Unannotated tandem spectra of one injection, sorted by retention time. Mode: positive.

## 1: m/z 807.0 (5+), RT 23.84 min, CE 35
"778.4","20";
"787.5","62";
"788.1","55";
"937.4","26";
"947.2","23";
"960.6","22";
"962.4","21";
"965.2","23";
"966.3","47";
"972.2","213";
"973.0","81";
"973.8","23";
"976.3","279";
"977.2","71";
"979.4","28";
"980.8","44";
"983.6","36";
"984.5","1000"

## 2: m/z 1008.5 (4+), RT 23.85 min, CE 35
"955.4","240";
"957.5","309";
"958.4","170";
"962.0","346";
"962.9","218";
"972.4","204";
"976.7","333";
"984.3","520";
"1154.2","188";
"1207.1","283";
"1210.2","205";
"1215.5","241";
"1216.3","739";
"1217.3","349";
"1296.1","240";
"1302.3","234";
"1311.7","1000";
"1312.7","179"

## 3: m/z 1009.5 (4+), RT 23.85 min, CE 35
"950.9","272";
"954.7","172";
"955.6","171";
"957.7","273";
"962.5","930";
"969.6","168";
"976.2","267";
"977.4","246";
"980.1","159";
"980.9","175";
"984.1","786";
"1154.6","181";
"1216.2","1000";
"1217.2","356";
"1249.4","185";
"1306.8","246";
"1311.9","792";
"1312.7","453"

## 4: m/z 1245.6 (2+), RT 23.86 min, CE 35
"419.2","318";
"437.2","534";
"455.3","207";
"581.2","245";
"595.5","456";
"631.1","521";
"739.3","183";
"793.1","562";
"811.1","218";
"937.1","1000";
"939.0","263";
"1008.8","453";
"1083.0","199";
"1099.0","348";
"1217.3","182";
"1288.8","208";
"1345.1","274";
"1345.9","179"

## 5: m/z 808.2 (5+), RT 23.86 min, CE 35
"787.6","75";
"792.8","51";
"912.5","38";
"947.4","87";
"960.8","36";
"962.1","37";
"966.6","75";
"969.4","48";
"971.9","182";
"972.7","232";
"973.6","54";
"976.2","370";
"976.9","186";
"977.6","56";
"980.3","40";
"981.1","73";
"984.0","1000";
"984.9","687"

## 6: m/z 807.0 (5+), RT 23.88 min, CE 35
"782.4","20";
"787.7","40";
"937.8","25";
"947.3","28";
"948.0","21";
"965.2","24";
"969.5","32";
"972.1","171";
"972.8","127";
"973.6","37";
"976.3","318";
"977.2","106";
"980.5","57";
"981.4","31";
"983.7","71";
"984.5","1000"

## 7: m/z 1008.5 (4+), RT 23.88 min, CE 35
"957.6","293";
"962.0","359";
"962.8","655";
"976.8","375";
"977.7","250";
"980.3","167";
"984.3","859";
"1206.3","250";
"1207.3","298";
"1209.9","144";
"1216.2","1000";
"1217.0","474";
"1249.8","177";
"1250.7","172";
"1305.9","251";
"1311.8","804";
"1312.7","253";
"1313.4","180"

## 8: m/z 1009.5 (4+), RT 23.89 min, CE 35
"950.8","458";
"955.2","319";
"957.5","254";
"962.7","1000";
"972.7","185";
"976.1","159";
"977.1","312";
"980.2","331";
"984.1","540";
"984.9","228";
"1201.1","191";
"1206.9","397";
"1215.8","519";
"1216.8","781";
"1249.5","202";
"1306.2","177";
"1311.9","918";
"1312.8","365"

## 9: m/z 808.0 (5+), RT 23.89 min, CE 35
"787.8","66";
"792.8","28";
"929.8","24";
"961.2","21";
"966.9","27";
"968.6","21";
"969.5","22";
"971.9","55";
"972.6","161";
"973.3","25";
"976.3","257";
"977.1","99";
"979.4","34";
"980.5","29";
"981.2","32";
"984.4","1000";
"985.6","42"

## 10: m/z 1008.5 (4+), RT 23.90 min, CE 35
"951.1","366";
"955.4","202";
"957.3","241";
"958.1","278";
"962.4","825";
"963.2","401";
"964.9","242";
"972.8","229";
"977.6","284";
"984.0","565";
"1154.4","209";
"1201.2","463";
"1206.5","309";
"1215.9","1000";
"1216.9","913";
"1250.4","309";
"1311.6","692";
"1312.4","986"

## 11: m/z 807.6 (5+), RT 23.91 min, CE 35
"787.6","87";
"905.9","47";
"930.4","31";
"938.0","33";
"947.5","60";
"959.8","31";
"964.9","29";
"966.5","62";
"969.3","37";
"972.1","327";
"972.8","196";
"973.6","77";
"976.1","387";
"977.1","246";
"980.3","78";
"981.3","72";
"984.0","755";
"984.7","1000"

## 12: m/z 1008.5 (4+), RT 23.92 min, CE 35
"951.2","342";
"962.3","973";
"972.2","428";
"975.6","350";
"977.2","557";
"980.6","448";
"984.2","851";
"990.3","379";
"1201.2","538";
"1206.3","832";
"1215.7","708";
"1216.5","557";
"1217.4","398";
"1249.4","423";
"1302.5","365";
"1306.7","473";
"1311.7","473";
"1312.6","1000"

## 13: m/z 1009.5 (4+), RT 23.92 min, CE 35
"951.6","243";
"955.2","348";
"957.6","367";
"958.6","234";
"962.5","924";
"981.1","212";
"984.2","1000";
"1154.5","267";
"1201.4","210";
"1206.7","297";
"1207.5","306";
"1216.0","923";
"1216.8","606";
"1296.1","272";
"1302.5","239";
"1305.9","367";
"1311.9","834";
"1313.0","505"

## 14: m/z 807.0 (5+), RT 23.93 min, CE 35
"787.5","70";
"788.3","35";
"947.4","57";
"951.8","21";
"962.7","23";
"965.3","39";
"966.1","37";
"967.0","23";
"969.5","30";
"972.2","208";
"973.0","120";
"975.8","57";
"976.4","298";
"977.2","96";
"979.9","55";
"980.9","66";
"983.8","141";
"984.5","1000"

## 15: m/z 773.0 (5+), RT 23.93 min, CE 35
"747.9","29";
"753.5","65";
"754.3","44";
"904.9","91";
"917.2","28";
"924.1","53";
"927.6","24";
"929.5","173";
"930.3","232";
"934.9","57";
"937.5","54";
"938.3","75";
"939.0","37";
"941.5","842";
"942.3","1000"

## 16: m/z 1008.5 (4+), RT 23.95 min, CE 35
"950.6","197";
"958.2","153";
"962.1","153";
"962.9","314";
"965.0","148";
"972.6","201";
"976.1","161";
"977.0","240";
"984.3","577";
"1154.9","176";
"1182.9","157";
"1201.8","135";
"1207.5","177";
"1216.2","1000";
"1217.2","153";
"1302.4","138";
"1311.7","443";
"1312.6","248"

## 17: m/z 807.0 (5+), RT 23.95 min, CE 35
"787.6","108";
"788.4","25";
"947.6","50";
"959.3","26";
"962.0","27";
"966.2","24";
"967.1","21";
"971.8","76";
"972.4","160";
"973.1","73";
"976.2","255";
"977.0","120";
"979.6","41";
"980.4","46";
"981.1","40";
"983.6","28";
"984.5","1000"

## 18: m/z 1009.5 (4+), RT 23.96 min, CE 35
"937.6","230";
"951.3","198";
"962.0","327";
"962.9","677";
"976.3","283";
"980.6","189";
"984.0","256";
"984.6","384";
"1201.4","203";
"1206.8","223";
"1207.6","175";
"1215.8","606";
"1216.6","1000";
"1306.0","235";
"1307.8","175";
"1311.6","498";
"1312.2","382";
"1312.9","226"

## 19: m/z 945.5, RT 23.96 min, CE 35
"381.4","99";
"403.4","166";
"421.4","1000";
"423.5","202";
"439.3","984";
"441.3","134";
"457.2","323";
"553.0","129";
"571.3","182";
"579.4","283";
"597.4","592";
"599.3","277";
"615.3","830";
"617.3","138";
"729.3","93";
"747.3","101";
"797.2","233";
"798.2","115"

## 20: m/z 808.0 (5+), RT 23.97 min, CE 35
"787.7","92";
"947.2","21";
"947.9","30";
"951.7","20";
"965.1","24";
"966.2","22";
"967.0","22";
"969.5","34";
"972.1","172";
"972.8","102";
"973.6","23";
"975.8","48";
"976.4","258";
"977.4","75";
"979.6","40";
"980.7","45";
"983.7","90";
"984.5","1000"

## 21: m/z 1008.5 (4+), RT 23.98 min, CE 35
"937.7","194";
"955.9","160";
"962.3","702";
"962.9","403";
"972.5","205";
"976.1","170";
"977.2","290";
"979.6","204";
"984.2","544";
"1144.6","218";
"1154.1","301";
"1201.5","190";
"1207.3","356";
"1215.9","498";
"1216.7","1000";
"1262.9","194";
"1311.7","773";
"1312.7","531"

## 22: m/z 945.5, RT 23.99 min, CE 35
"381.5","118";
"403.5","123";
"421.4","1000";
"423.4","312";
"439.3","855";
"441.3","185";
"457.2","217";
"553.5","177";
"571.3","229";
"579.3","256";
"589.0","108";
"597.3","570";
"599.2","254";
"600.2","130";
"615.2","803";
"617.1","174";
"797.2","292";
"798.2","168"

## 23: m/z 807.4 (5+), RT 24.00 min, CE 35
"764.7","39";
"782.5","30";
"787.7","132";
"937.7","31";
"947.7","66";
"961.3","37";
"965.2","30";
"966.3","96";
"967.4","33";
"971.7","101";
"972.5","207";
"973.3","52";
"976.1","392";
"977.0","120";
"980.1","45";
"981.0","88";
"983.9","471";
"984.6","1000"

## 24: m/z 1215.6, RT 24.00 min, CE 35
"419.4","817";
"437.3","1000";
"455.3","545";
"577.4","248";
"581.3","253";
"595.2","624";
"613.0","551";
"631.1","704";
"739.2","191";
"763.1","597";
"775.2","503";
"907.0","987";
"909.0","501";
"921.2","243";
"1008.4","307";
"1009.1","345";
"1053.1","395";
"1069.1","337"

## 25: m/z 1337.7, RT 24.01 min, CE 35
"405.2","150";
"423.5","633";
"441.3","273";
"566.9","96";
"581.4","436";
"599.3","1000";
"605.2","116";
"617.0","419";
"781.3","166";
"797.3","177";
"1009.0","139";
"1010.1","94";
"1084.5","125";
"1113.0","109";
"1189.1","365";
"1190.1","216";
"1191.1","743";
"1215.5","91"

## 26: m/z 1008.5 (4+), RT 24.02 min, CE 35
"951.5","141";
"956.1","215";
"962.4","880";
"963.2","145";
"972.8","120";
"976.1","303";
"977.3","140";
"984.3","534";
"1207.1","243";
"1215.8","485";
"1216.6","1000";
"1244.6","124";
"1250.2","166";
"1297.8","140";
"1306.5","222";
"1307.4","134";
"1311.9","820";
"1312.7","474"

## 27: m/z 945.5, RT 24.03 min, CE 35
"421.4","988";
"423.4","258";
"439.3","1000";
"441.3","168";
"457.4","256";
"553.4","146";
"571.3","156";
"579.4","212";
"581.4","144";
"589.2","130";
"597.3","720";
"599.3","302";
"600.3","124";
"615.2","871";
"616.7","163";
"729.4","156";
"797.1","323";
"798.1","146"

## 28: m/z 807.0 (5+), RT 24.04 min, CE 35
"787.7","72";
"959.6","22";
"961.7","25";
"962.6","24";
"966.4","26";
"967.1","21";
"969.7","26";
"971.7","54";
"972.3","120";
"973.0","114";
"976.4","355";
"977.5","31";
"979.7","46";
"980.7","46";
"983.7","108";
"984.4","1000"

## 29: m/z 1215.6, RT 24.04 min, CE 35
"419.5","540";
"437.4","1000";
"455.1","155";
"595.4","690";
"613.3","587";
"631.0","749";
"739.2","301";
"763.2","579";
"775.1","450";
"906.9","667";
"907.6","553";
"908.8","276";
"936.9","145";
"1008.8","200";
"1053.2","220";
"1069.0","322";
"1113.9","169";
"1170.6","147"

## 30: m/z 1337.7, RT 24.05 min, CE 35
"423.6","324";
"441.2","362";
"581.3","364";
"599.3","1000";
"605.1","71";
"616.9","551";
"635.3","101";
"761.3","68";
"834.3","105";
"955.6","70";
"1010.6","88";
"1189.0","247";
"1190.0","236";
"1191.0","643";
"1191.7","245";
"1253.8","79";
"1274.2","104";
"1313.3","86"

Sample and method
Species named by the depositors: Glycine max
Acquired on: LTQ-FT (Thermo Fisher Scientific)
This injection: cultivar: Kamogawashichiri; organism: Glycine max; tissue: green seed
Study: Comparison of seed metabolites among soybean varieties
